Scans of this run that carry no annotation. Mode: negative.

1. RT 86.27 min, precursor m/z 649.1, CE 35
strong (>30%): 605.3
medium (5-30%): 477.4 587.6 631.0 631.8
weak (<5%): 284.6 421.3 519.4 559.3 575.3 589.0 593.9 602.6 632.6

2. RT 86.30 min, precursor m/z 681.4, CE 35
strong (>30%): 249.2 431.3 449.2
medium (5-30%): 213.1 253.1 279.3 410.2 617.7 634.7 637.2 663.0 663.7
weak (<5%): 393.5 625.2

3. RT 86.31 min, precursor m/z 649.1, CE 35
strong (>30%): 605.3
medium (5-30%): 399.4 490.2 547.0 564.8 604.2 631.3
weak (<5%): 309.2 525.2 529.5 536.4 587.7 595.4 629.0

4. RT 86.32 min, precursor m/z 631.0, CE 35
strong (>30%): 280.9 381.1 432.6 563.3 570.3 584.4
medium (5-30%): 269.0 331.2 369.0 412.9 416.3 431.0 585.4 612.3

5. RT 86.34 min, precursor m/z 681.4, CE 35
strong (>30%): 449.3
medium (5-30%): 213.1 249.2 253.1 431.3
weak (<5%): 212.3 235.0 331.0 393.4 519.4 603.2 637.0 662.8 663.5

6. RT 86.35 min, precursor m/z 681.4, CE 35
strong (>30%): 449.2
medium (5-30%): 235.1 249.2 250.3 253.3 431.3 432.4 450.4 635.9 663.9
weak (<5%): 215.3 397.2 610.2 646.3

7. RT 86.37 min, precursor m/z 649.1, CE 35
strong (>30%): 605.2
medium (5-30%): 386.4 590.0 631.4
weak (<5%): 225.4 399.3 439.2 473.5 575.1 589.0 591.7 603.7 613.4 629.3

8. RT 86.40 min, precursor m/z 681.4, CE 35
strong (>30%): 431.3 449.3 450.3
medium (5-30%): 213.2 249.3 250.3 432.3 664.2
weak (<5%): 235.0 253.1 520.3 596.2 631.8 663.4

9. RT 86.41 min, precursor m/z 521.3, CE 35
strong (>30%): 433.3
medium (5-30%): 153.0 502.5 503.3
weak (<5%): 171.0 434.4 461.1 474.9 476.7 485.8 504.5

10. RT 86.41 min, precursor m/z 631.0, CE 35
strong (>30%): 281.0 331.1 369.0 381.1 475.3 481.1 563.1 585.3 595.3 612.1 613.6
medium (5-30%): 478.6 578.8 602.7

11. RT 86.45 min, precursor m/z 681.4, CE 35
strong (>30%): 449.2 450.3
medium (5-30%): 213.1 249.2 250.2 253.2 431.2 432.4
weak (<5%): 235.1 381.0 519.9 520.7 663.4 664.7

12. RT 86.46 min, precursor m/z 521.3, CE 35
strong (>30%): 433.3
medium (5-30%): 153.0 503.4
weak (<5%): 171.0 434.5 459.2 461.6 476.5 477.4 485.4 502.6 504.6

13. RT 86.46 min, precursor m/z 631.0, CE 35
strong (>30%): 281.0 369.1 380.9 382.1 430.9 563.3 584.3 587.0 612.5 613.4
medium (5-30%): 331.0 444.5 585.2 593.1

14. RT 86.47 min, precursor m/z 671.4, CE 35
strong (>30%): 393.2 625.0
medium (5-30%): 249.2 485.1 521.2 527.0 573.2 607.3 611.6 626.9 635.1 639.3 641.2 653.2

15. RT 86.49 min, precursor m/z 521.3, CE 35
strong (>30%): 433.2
medium (5-30%): 153.0 502.4 503.4
weak (<5%): 171.1 405.5 434.2 475.1 476.5 477.5 504.5

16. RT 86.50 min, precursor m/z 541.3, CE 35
strong (>30%): 481.3
weak (<5%): 495.1 522.5 523.3

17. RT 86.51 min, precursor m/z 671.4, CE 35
strong (>30%): 249.1 485.0 624.6 625.2 627.3
medium (5-30%): 253.1 375.2 504.3 524.7 541.2 613.2 635.3 652.3 653.0

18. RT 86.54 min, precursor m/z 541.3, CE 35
strong (>30%): 481.3
weak (<5%): 523.5

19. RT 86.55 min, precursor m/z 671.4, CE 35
strong (>30%): 249.2 485.2 625.0
medium (5-30%): 399.6 543.2 552.9 565.4 606.8 626.9 635.4 637.6 653.1
weak (<5%): 427.4 575.0

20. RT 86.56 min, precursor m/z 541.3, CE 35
strong (>30%): 481.3 482.3
weak (<5%): 393.1 496.0 498.4 523.5 524.4

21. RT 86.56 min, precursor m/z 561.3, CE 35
strong (>30%): 279.3 515.1
medium (5-30%): 253.3 517.4 543.3
weak (<5%): 341.4 373.2 386.3 408.2 447.3 455.0 475.5 493.5 501.2

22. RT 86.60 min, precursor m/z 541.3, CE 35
strong (>30%): 481.3

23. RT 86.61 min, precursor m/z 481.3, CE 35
strong (>30%): 255.2
weak (<5%): 225.1 243.2 331.0 437.3 463.3

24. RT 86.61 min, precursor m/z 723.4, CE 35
strong (>30%): 293.1 447.2
medium (5-30%): 211.1 235.1 253.1 275.2 435.3 487.3 529.3 663.6 677.0 679.0 687.5 705.6

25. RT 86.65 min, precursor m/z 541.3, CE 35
strong (>30%): 481.3 482.4

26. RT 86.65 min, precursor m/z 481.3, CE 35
strong (>30%): 255.3
weak (<5%): 225.1 243.2 463.3

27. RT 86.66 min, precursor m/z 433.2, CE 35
strong (>30%): 152.9
medium (5-30%): 171.0 387.0 415.3
weak (<5%): 243.2 282.9 285.0 311.3 330.9 341.3 389.4 401.2 405.2 413.2

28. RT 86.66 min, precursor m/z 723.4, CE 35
strong (>30%): 211.1 253.1 255.3 275.3 293.2 447.2 511.3 677.0 679.1 705.4
medium (5-30%): 256.3 392.3 627.3 663.7

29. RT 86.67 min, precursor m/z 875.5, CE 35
strong (>30%): 647.2 727.7 786.0 829.2 835.2 839.4
medium (5-30%): 255.2 459.3 681.0 807.2 831.2 843.5 846.2 854.9

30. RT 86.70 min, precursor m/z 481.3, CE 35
strong (>30%): 255.3
weak (<5%): 225.2 243.2 463.3

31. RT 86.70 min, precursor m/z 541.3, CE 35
strong (>30%): 482.3 483.3
medium (5-30%): 481.5
weak (<5%): 255.2 455.3 525.1

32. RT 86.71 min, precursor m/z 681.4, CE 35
strong (>30%): 431.2 449.3 663.3
medium (5-30%): 249.1 280.9 363.2 393.5 445.2 487.3 605.6 635.3 637.3 645.4 646.7

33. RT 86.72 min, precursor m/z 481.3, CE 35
strong (>30%): 255.3 256.3
weak (<5%): 225.2 226.1 244.1 464.5

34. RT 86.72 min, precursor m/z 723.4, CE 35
strong (>30%): 211.2 293.3 447.2 705.5
medium (5-30%): 253.2 255.4 257.3 275.2 279.3 487.5 495.4 569.6 679.0 704.8

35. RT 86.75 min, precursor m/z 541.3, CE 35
strong (>30%): 483.3
medium (5-30%): 481.4 482.3
weak (<5%): 343.2 455.2 525.2

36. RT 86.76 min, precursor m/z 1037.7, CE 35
strong (>30%): 291.4 540.7 592.9 705.6 713.5 876.3 913.9 1018.7
medium (5-30%): 519.1 719.1 895.5 1019.7

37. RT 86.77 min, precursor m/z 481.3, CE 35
strong (>30%): 255.3 256.3
weak (<5%): 225.2 226.0 243.1 436.5 463.6

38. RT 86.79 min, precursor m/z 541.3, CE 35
strong (>30%): 483.3
medium (5-30%): 481.3 482.5
weak (<5%): 455.2 525.3

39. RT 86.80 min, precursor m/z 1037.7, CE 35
strong (>30%): 481.4 484.5 541.2 654.0 925.0 953.5 999.5
medium (5-30%): 500.9 626.6 991.1

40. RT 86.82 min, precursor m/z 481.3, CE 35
strong (>30%): 255.2 256.3
weak (<5%): 225.2 243.1 464.5

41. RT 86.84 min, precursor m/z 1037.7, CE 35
strong (>30%): 481.0 533.2 605.2 837.4 993.7 1019.0
medium (5-30%): 931.4

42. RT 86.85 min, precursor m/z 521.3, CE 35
strong (>30%): 433.2
medium (5-30%): 153.0
weak (<5%): 171.0 434.4 477.3 502.4 503.4

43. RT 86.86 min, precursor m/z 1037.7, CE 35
strong (>30%): 424.8 874.5 877.1 930.8 977.8
medium (5-30%): 444.2 914.2 918.0 1020.7

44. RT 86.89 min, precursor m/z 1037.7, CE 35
strong (>30%): 716.2 865.3 931.1 965.7

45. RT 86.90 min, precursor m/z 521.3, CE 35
strong (>30%): 433.3
medium (5-30%): 153.0
weak (<5%): 434.3 475.3 476.5 477.5 502.4 503.4

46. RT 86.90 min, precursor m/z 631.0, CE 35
strong (>30%): 281.0 319.0 331.0 369.1 381.2 431.1 481.3 563.3 586.3 587.5 613.3
medium (5-30%): 219.0 570.4 584.5

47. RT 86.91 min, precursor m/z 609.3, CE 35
strong (>30%): 481.6 505.8 522.2 541.2 549.1 549.8 563.4 573.4 586.4 590.9 591.6
medium (5-30%): 409.3 559.4 565.6

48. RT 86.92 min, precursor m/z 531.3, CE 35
strong (>30%): 481.3
weak (<5%): 269.1 281.0 331.1 495.2 496.2 513.2

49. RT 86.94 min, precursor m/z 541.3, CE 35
strong (>30%): 481.2

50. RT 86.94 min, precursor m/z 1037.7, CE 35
strong (>30%): 930.9
medium (5-30%): 540.9 786.3 846.5 977.9 978.7 994.3 1006.4 1020.4 1033.1

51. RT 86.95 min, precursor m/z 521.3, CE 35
strong (>30%): 433.3
medium (5-30%): 153.0
weak (<5%): 171.0 459.5 475.3 476.6 477.5 485.2 502.5 503.4

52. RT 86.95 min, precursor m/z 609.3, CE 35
strong (>30%): 525.1 541.3 549.1 549.9 565.4 591.3
medium (5-30%): 371.1 419.1 429.5 530.9 551.4 563.5 590.5 594.3

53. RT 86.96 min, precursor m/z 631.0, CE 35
strong (>30%): 281.1 313.2 331.0 381.0 430.9 587.4 612.2
medium (5-30%): 414.6 481.4 533.4 563.4 576.5 583.9 585.0

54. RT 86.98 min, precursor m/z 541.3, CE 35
strong (>30%): 481.3

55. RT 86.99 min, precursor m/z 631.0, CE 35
strong (>30%): 281.0 330.8 381.0 431.2 587.6 598.5 612.7
medium (5-30%): 323.3 551.5 555.2 562.7 563.5 585.2 613.7

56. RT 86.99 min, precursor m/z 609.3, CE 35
strong (>30%): 549.3 591.5
medium (5-30%): 315.2 409.7 481.3 507.3 537.1 541.2 562.0 563.5 565.5 567.5 573.3 587.7

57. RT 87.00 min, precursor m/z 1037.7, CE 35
strong (>30%): 467.3 931.0 965.3
medium (5-30%): 431.0 540.9 543.2 641.6 649.1 679.3 969.4 971.3 1009.9 1021.3

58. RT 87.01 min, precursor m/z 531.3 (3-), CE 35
strong (>30%): 481.4
weak (<5%): 281.3 331.2 343.4 363.3 381.2 471.5 485.0 486.6 487.2 513.5

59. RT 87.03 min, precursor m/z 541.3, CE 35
strong (>30%): 481.3

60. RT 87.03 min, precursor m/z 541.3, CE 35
strong (>30%): 481.3
weak (<5%): 482.3

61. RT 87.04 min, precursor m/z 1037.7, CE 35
strong (>30%): 427.4 481.0 535.5 543.5 581.6 931.1 931.9 951.1 977.5 1018.6 1021.8
medium (5-30%): 917.1

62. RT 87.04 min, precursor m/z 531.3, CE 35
strong (>30%): 481.3
weak (<5%): 269.0 281.0 331.1 380.9 457.4 467.4 471.3 485.6 496.2 513.4 514.4

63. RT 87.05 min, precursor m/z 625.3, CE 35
strong (>30%): 481.3 541.0
medium (5-30%): 420.2 421.0 431.2 453.2 479.6 556.1 565.5 579.3 581.6 605.0 606.7 607.4

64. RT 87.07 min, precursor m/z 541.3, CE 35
strong (>30%): 481.3
weak (<5%): 482.5

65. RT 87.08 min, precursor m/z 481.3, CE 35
strong (>30%): 255.3
weak (<5%): 225.2 243.2

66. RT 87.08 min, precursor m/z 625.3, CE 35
strong (>30%): 541.1
medium (5-30%): 322.9 381.3 439.5 459.5 481.6 558.4 561.4 565.1 579.4 581.0 606.5 607.5
weak (<5%): 537.6

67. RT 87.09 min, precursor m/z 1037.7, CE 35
strong (>30%): 543.1 931.0
medium (5-30%): 482.0 744.2 808.2 872.2 931.7 945.2 951.8 978.8 981.9 1003.5 1004.4
weak (<5%): 959.6

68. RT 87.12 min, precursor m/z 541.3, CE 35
strong (>30%): 481.3
weak (<5%): 482.3

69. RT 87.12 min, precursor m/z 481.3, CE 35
strong (>30%): 255.3
weak (<5%): 225.1 243.2

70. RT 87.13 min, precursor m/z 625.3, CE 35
strong (>30%): 481.2 541.3
medium (5-30%): 255.2 371.4 441.6 470.8 519.5 527.6 535.2 567.6 579.2 581.4 607.2 609.2

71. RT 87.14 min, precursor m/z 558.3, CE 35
strong (>30%): 481.3
medium (5-30%): 328.5 469.6 479.7 497.2 499.6 506.6 512.3 513.7 514.4 522.5 530.2 539.6 540.5

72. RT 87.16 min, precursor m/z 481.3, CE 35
strong (>30%): 255.3
weak (<5%): 225.2 243.2

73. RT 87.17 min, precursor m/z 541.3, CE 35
strong (>30%): 483.3
medium (5-30%): 481.3 482.3
weak (<5%): 525.2

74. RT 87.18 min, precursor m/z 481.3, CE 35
strong (>30%): 255.3 256.2
weak (<5%): 225.1 243.2 244.2

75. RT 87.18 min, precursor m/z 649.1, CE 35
strong (>30%): 605.3
medium (5-30%): 283.4 483.4 587.3 602.5 630.5 631.3
weak (<5%): 211.1 381.4 513.6 559.9 575.4 586.2 594.5

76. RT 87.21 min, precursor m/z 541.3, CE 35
strong (>30%): 482.5 483.4
medium (5-30%): 481.4
weak (<5%): 476.4 497.1 499.1 525.2

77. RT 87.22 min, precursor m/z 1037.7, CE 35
strong (>30%): 319.1 618.1 707.4 873.0 915.3 1001.2
medium (5-30%): 541.4 681.2 824.9 905.4 921.5 993.2

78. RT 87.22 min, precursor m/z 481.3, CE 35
strong (>30%): 255.2 256.2
weak (<5%): 225.1 243.1 244.2 464.1

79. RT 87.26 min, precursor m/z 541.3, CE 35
strong (>30%): 483.4
medium (5-30%): 481.3 482.4
weak (<5%): 497.0 525.4

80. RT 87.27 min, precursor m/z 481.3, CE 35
strong (>30%): 255.2 256.2
weak (<5%): 225.1 226.1 243.2 244.0 438.3 464.3

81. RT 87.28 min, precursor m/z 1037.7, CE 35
strong (>30%): 544.7 547.3 627.1 939.1 949.4 959.9 977.1 1018.0
medium (5-30%): 520.7 706.5 779.1 918.9 972.8

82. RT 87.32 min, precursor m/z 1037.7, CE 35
strong (>30%): 837.2 877.1 949.7 981.6 993.4
medium (5-30%): 449.6 833.8 872.5 1019.8

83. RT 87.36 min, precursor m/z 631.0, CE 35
strong (>30%): 281.1 319.1 331.1 381.0 430.9 465.4 481.1 527.3 563.2 584.3 585.1 612.2 613.5
medium (5-30%): 218.8

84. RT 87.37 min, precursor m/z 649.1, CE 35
strong (>30%): 605.2
medium (5-30%): 253.5 299.1 451.1 483.6 603.3 606.1 630.5 631.7
weak (<5%): 497.3 551.6 560.9 565.2 612.1

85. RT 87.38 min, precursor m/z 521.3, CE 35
strong (>30%): 433.3
medium (5-30%): 153.0 475.5 476.4 477.4 502.3 503.4
weak (<5%): 261.3 459.4 467.4 485.5 486.5 504.5 505.5

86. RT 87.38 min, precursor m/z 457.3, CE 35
strong (>30%): 145.0 413.3
medium (5-30%): 311.5 371.3 397.6 399.3 411.2 419.3 421.3 437.1 438.3 439.3
weak (<5%): 329.0 381.4

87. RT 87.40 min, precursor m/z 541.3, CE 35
strong (>30%): 481.3

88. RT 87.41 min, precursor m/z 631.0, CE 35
strong (>30%): 219.0 268.9 281.1 331.0 381.0 431.1 563.0 612.1
medium (5-30%): 369.2 503.5 529.2 584.3 585.1 588.4

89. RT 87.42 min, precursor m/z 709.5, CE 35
strong (>30%): 279.2 280.4
medium (5-30%): 447.4 448.3 664.1
weak (<5%): 245.1 457.4 605.8 611.7 620.3 650.0 656.3 666.1 674.2

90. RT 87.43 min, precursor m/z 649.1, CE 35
strong (>30%): 605.1
medium (5-30%): 586.7 588.4 603.1 613.2 630.9
weak (<5%): 297.2 337.2 441.3 444.2 481.3 565.2 605.8 631.6

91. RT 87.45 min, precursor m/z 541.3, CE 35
strong (>30%): 481.3

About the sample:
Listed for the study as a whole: Petroselinum crispum, blank sample
Acquired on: LTQ-FT (Thermo Fisher Scientific)
Run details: tissue: shoot; cultivar: Paramount; treatment: greenhouse grown, 15N labeled; organism: Petroselinum crispum
Data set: LC-MS analysis of parsley
Repository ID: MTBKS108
